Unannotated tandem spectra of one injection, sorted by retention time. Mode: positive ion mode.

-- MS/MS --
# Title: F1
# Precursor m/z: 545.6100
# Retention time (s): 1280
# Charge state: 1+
#ProductMz | Abundance %
115.0653 | 4
116.0876 | 2
153.1185 | 3
168.1010 | 46
169.0700 | 23
170.0427 | 100
171.0596 | 3
224.1416 | 9
225.1250 | 6
226.1019 | 22
471.5347 | 2
472.5365 | 3
488.5730 | 16
489.5311 | 23

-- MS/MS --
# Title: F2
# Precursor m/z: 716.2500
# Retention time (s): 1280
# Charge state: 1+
#ProductMz | Abundance %
163.0604 | 2
184.0734 | 4
207.0687 | 1
221.0840 | 3
223.0654 | 1
237.0794 | 100
238.0800 | 28
239.0761 | 32
311.0982 | 4
312.0991 | 2
313.0954 | 3

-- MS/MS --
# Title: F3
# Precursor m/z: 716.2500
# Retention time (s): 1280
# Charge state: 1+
#ProductMz | Abundance %
207.0531 | 8
237.0493 | 100
238.0632 | 35
239.0420 | 42
311.0760 | 13
312.1789 | 6
313.0932 | 11
355.1317 | 5
357.1431 | 6
371.0971 | 9
373.1470 | 10
387.1851 | 6
446.8959 | 11
609.2347 | 5

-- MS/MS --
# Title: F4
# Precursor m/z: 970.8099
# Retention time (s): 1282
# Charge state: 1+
#ProductMz | Abundance %
182.0325 | 4
313.1201 | 4
314.1263 | 9
369.1829 | 11
370.1892 | 12
482.5067 | 14
558.2130 | 20
614.2755 | 46
614.5953 | 3
615.2808 | 5
669.6567 | 9
670.3407 | 26
670.6632 | 100
671.3379 | 3

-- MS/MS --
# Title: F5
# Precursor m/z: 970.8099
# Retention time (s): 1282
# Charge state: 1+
#ProductMz | Abundance %
614.2831 | 9
670.0054 | 33
670.6626 | 100
671.3792 | 3
913.9146 | 5
914.7752 | 22

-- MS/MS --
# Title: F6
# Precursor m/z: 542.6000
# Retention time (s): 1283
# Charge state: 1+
#ProductMz | Abundance %
115.0177 | 3
116.0160 | 1
151.0018 | 3
168.0352 | 100
168.9984 | 1
224.0353 | 20
469.4847 | 3
485.5034 | 2
486.4911 | 20

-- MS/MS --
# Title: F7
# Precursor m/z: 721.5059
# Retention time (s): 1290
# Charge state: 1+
#ProductMz | Abundance %
93.9593 | 1
125.0002 | 2
135.1503 | 1
184.0734 | 100
185.0770 | 10
197.0145 | 1
227.8800 | 1
239.8228 | 1
266.9964 | 1
277.2598 | 1
667.4858 | 2
709.2051 | 1

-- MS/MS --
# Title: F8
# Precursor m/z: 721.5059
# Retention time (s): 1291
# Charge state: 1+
#ProductMz | Abundance %
184.0077 | 100
185.1336 | 10
469.4578 | 4
575.3566 | 4
636.2588 | 11
661.3920 | 18
662.3976 | 6
663.2938 | 20
681.1765 | 5
685.4777 | 21
687.3728 | 5
702.4512 | 10
703.4821 | 16
704.5083 | 10

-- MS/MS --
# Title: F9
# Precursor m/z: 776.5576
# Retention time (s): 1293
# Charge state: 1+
#ProductMz | Abundance %
294.3450 | 2
385.2824 | 33
392.2893 | 100
635.5862 | 2
733.5655 | 4
758.6008 | 18

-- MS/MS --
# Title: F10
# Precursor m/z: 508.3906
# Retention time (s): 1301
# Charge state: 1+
#ProductMz | Abundance %
115.0429 | 2
151.0334 | 2
168.0568 | 100
224.0798 | 21
435.2625 | 3
452.2779 | 25

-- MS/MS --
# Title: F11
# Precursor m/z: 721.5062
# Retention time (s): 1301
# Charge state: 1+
#ProductMz | Abundance %
111.0298 | 7
114.0307 | 8
171.8013 | 8
184.0735 | 100
193.8764 | 7
291.7812 | 9
313.2533 | 9
444.1068 | 9
464.9149 | 10
469.3668 | 10
597.6859 | 10
600.6952 | 8
644.8133 | 9
667.4802 | 23

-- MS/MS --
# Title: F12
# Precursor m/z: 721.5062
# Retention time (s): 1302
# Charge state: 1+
#ProductMz | Abundance %
184.0459 | 28
465.2389 | 21
469.3890 | 38
636.6219 | 34
660.6991 | 17
661.4565 | 77
663.3592 | 100
665.4791 | 13
675.4797 | 14
678.6053 | 13
685.5041 | 71
686.4937 | 14
703.5132 | 60
704.5598 | 63

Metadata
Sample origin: Homo sapiens
Instrument: LTQ Velos ETD
Run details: clinical group: reference population (no known metabolic disease); material: cerebrospinal fluid; method: lipidomics LC-MS/MS positive mode
Study: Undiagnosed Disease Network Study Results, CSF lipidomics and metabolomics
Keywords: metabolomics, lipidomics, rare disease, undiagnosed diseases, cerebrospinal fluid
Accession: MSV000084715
